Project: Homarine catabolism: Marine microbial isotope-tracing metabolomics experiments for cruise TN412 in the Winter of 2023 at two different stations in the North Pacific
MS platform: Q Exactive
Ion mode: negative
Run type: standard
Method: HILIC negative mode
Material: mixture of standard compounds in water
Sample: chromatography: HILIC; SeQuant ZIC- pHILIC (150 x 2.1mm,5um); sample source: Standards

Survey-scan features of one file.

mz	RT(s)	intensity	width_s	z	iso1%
201.078	1216	5.1e4	11	-	-
186.933	1216	4.9e4	25	-	-
142.040	1216	4.7e4	6	-	-
179.941	1219	5.2e4	16	-	-
304.887	1222	4.6e4	17	-	-
61.001	1224	3.5e5	35	-	-
256.947	1224	7.8e4	102	-	-
229.915	1224	4.6e4	9	-	-
61.017	1225	3.0e5	14	-	-
84.027	1225	5.9e4	6	-	-
214.082	1227	1.2e5	8	-	-
61.115	1227	1.1e5	8	-	-
122.035	1229	2.9e5	4	-	-
61.017	1229	1.7e5	11	-	-
173.083	1230	5.3e4	11	-	-
297.897	1234	4.5e4	8	-	-
61.027	1238	6.0e4	20	-	-
175.062	1238	4.3e5	11	-	-
186.078	1238	2.7e5	12	-	-
161.046	1238	2.6e5	12	-	-
160.051	1238	2.6e5	12	-	-
69.008	1238	2.5e5	14	-	-
133.040	1238	2.4e5	14	-	-
89.013	1238	2.0e5	15	-	-
164.046	1238	1.9e5	12	-	-
173.083	1238	1.8e5	5	-	-
94.029	1238	1.7e5	15	-	-
84.019	1238	1.6e5	8	-	-
151.062	1238	9.6e4	10	-	-
142.040	1238	9.4e4	11	-	-
92.032	1238	9.1e4	8	-	-
117.045	1238	8.4e4	16	-	-
174.078	1238	8.1e4	15	-	-
210.078	1238	8.1e4	17	-	-
183.067	1238	7.4e4	16	-	-
203.093	1238	6.9e4	11	-	-
172.051	1238	6.2e4	11	-	-
143.035	1238	6.2e4	14	-	-
100.003	1238	5.9e4	17	-	-
129.030	1238	5.5e4	28	-	-
168.077	1238	5.3e4	7	-	-
101.035	1238	5.2e4	50	-	-
121.059	1238	4.8e4	13	-	-
95.060	1238	4.8e4	17	-	-
61.036	1239	8.0e4	40	-	-
61.001	1240	3.0e5	11	-	-
172.062	1240	2.2e5	8	-	-
202.073	1240	2.0e5	8	-	-
123.019	1240	1.6e5	7	-	-
191.057	1240	1.2e5	8	-	-
135.067	1240	1.2e5	11	-	-
104.024	1240	1.1e5	14	-	-
119.060	1240	1.1e5	7	-	-
115.029	1240	1.1e5	13	-	-
205.073	1240	9.1e4	15	-	-
147.030	1240	8.9e4	14	-	-
204.089	1240	8.9e4	8	-	-
126.030	1240	8.1e4	7	-	-
76.003	1240	7.9e4	13	-	-
164.082	1240	7.9e4	12	-	-
193.073	1240	7.7e4	13	-	-
159.030	1240	7.7e4	10	-	-
135.019	1240	7.6e4	7	-	-
158.035	1240	7.3e4	14	-	-
180.077	1240	7.1e4	12	-	-
132.019	1240	6.8e4	12	-	-
176.082	1240	6.7e4	10	-	-
72.008	1240	6.4e4	12	-	-
167.057	1240	6.0e4	9	-	-
203.057	1240	5.2e4	12	-	-
190.062	1240	5.1e4	7	-	-
157.011	1240	4.8e4	26	-	-
71.013	1240	4.5e4	18	-	-
189.041	1240	4.4e4	9	-	-
155.036	1240	4.3e4	11	-	-
61.004	1241	5.0e4	16	-	-
123.055	1242	5.1e5	15	-	-
90.009	1242	5.1e5	11	-	-
82.040	1242	5.0e5	15	-	-
121.040	1242	4.8e5	12	-	-
65.997	1242	4.8e5	8	-	-
93.008	1242	4.6e5	15	-	-
124.051	1242	4.5e5	11	-	-
98.024	1242	4.3e5	5	-	-
108.019	1242	4.3e5	11	-	-
157.051	1242	4.1e5	15	-	-
159.067	1242	4.1e5	15	-	-
147.067	1242	4.1e5	8	-	-
171.067	1242	3.9e5	11	-	-
86.024	1242	3.8e5	15	-	-
125.035	1242	3.8e5	9	-	-
149.046	1242	3.6e5	14	-	-
111.055	1242	3.2e5	15	-	-
138.066	1242	3.1e5	8	-	-
116.024	1242	3.0e5	8	-	-
111.019	1242	2.8e5	15	-	-
119.024	1242	2.6e5	15	-	-
189.078	1242	2.6e5	12	-	-
137.035	1242	2.6e5	11	-	-
152.046	1242	2.5e5	8	-	-
146.035	1242	2.5e5	13	-	-
67.029	1242	2.4e5	8	-	-
146.071	1242	2.3e5	8	-	-
177.078	1242	2.3e5	16	-	-
96.056	1242	2.1e5	8	-	-
144.056	1242	2.1e5	18	-	-
134.071	1242	2.0e5	4	-	-
140.046	1242	2.0e5	5	-	-
113.035	1242	2.0e5	14	-	-
187.062	1242	1.9e5	16	-	-
173.046	1242	1.9e5	11	-	-
135.055	1242	1.8e5	13	-	-
98.035	1242	1.8e5	4	-	-
198.078	1242	1.7e5	8	-	-
139.050	1242	1.7e5	9	-	-
166.061	1242	1.7e5	13	-	-
96.008	1242	1.7e5	11	-	-
190.073	1242	1.7e5	14	-	-
138.030	1242	1.7e5	4	-	-
120.019	1242	1.7e5	7	-	-
94.004	1242	1.5e5	14	-	-
127.050	1242	1.5e5	7	-	-
108.056	1242	1.5e5	13	-	-
179.057	1242	1.5e5	4	-	-
216.089	1242	1.4e5	8	-	-
135.030	1242	1.4e5	8	-	-
165.077	1242	1.4e5	8	-	-
137.046	1242	1.3e5	11	-	-
150.030	1242	1.3e5	12	-	-
178.062	1242	1.3e5	19	-	-
79.029	1242	1.3e5	5	-	-
174.067	1242	1.2e5	10	-	-
184.062	1242	1.2e5	15	-	-
100.039	1242	1.2e5	9	-	-
110.024	1242	1.1e5	14	-	-
201.078	1242	1.1e5	15	-	-
228.089	1242	1.1e5	7	-	-
188.057	1242	1.1e5	12	-	-
160.062	1242	1.1e5	8	-	-
158.046	1242	1.1e5	8	-	-
156.056	1242	1.1e5	14	-	-
112.039	1242	1.1e5	9	-	-
151.050	1242	1.0e5	15	-	-
174.940	1242	9.0e4	154	-	-
176.057	1242	9.0e4	13	-	-
154.061	1242	8.6e4	13	-	-
185.083	1242	8.6e4	13	-	-
176.046	1242	8.6e4	15	-	-
162.078	1242	8.2e4	15	-	-
199.062	1242	8.1e4	15	-	-
177.041	1242	8.0e4	7	-	-
200.094	1242	7.9e4	15	-	-
72.992	1242	7.7e4	13	-	-
84.044	1242	7.4e4	6	-	-
93.045	1242	7.2e4	13	-	-
200.057	1242	7.2e4	17	-	-
185.046	1242	7.0e4	9	-	-
162.030	1242	6.8e4	9	-	-
141.066	1242	6.8e4	8	-	-
158.072	1242	6.2e4	15	-	-
241.084	1242	6.0e4	13	-	-
196.062	1242	6.0e4	9	-	-
125.071	1242	5.5e4	10	-	-
169.051	1242	5.5e4	12	-	-
230.105	1242	5.4e4	15	-	-
168.041	1242	5.3e4	15	-	-
217.073	1242	5.1e4	11	-	-
242.105	1242	5.0e4	10	-	-
182.056	1243	4.9e4	15	-	-
76.990	1244	4.3e5	33	-	-
220.945	1244	4.8e4	11	-	-
214.933	1245	5.8e4	14	-	-
114.933	1245	4.7e4	61	-	-
162.066	1246	3.0e5	13	-	-
97.040	1247	3.0e5	15	-	-
99.019	1247	2.2e5	15	-	-
97.003	1247	6.3e4	8	-	-
87.019	1247	5.6e4	28	-	-
261.913	1248	5.2e4	42	-	-
99.055	1248	4.5e4	10	-	-
61.037	1248	4.4e4	8	-	-
102.055	1249	5.8e4	19	-	-
96.969	1253	5.3e4	7	-	-
135.944	1256	4.9e5	88	-	-
94.979	1256	4.9e5	28	-	-
179.941	1256	6.2e4	5	-	-
272.924	1257	6.4e4	85	-	-
211.912	1257	4.4e4	27	-	-
61.017	1258	3.4e5	8	-	-
116.927	1261	4.8e5	6	-	-
166.952	1261	4.7e4	11	-	-
304.887	1261	4.6e4	13	-	-
61.017	1262	2.1e5	10	-	-
271.901	1263	6.0e4	10	-	-
122.035	1264	3.3e5	18	-	-
66.008	1264	2.9e5	4	-	-
76.987	1264	1.5e5	8	-	-
214.082	1264	1.1e5	6	-	-
76.003	1264	5.0e4	8	-	-
262.413	1264	4.4e4	14	-	-
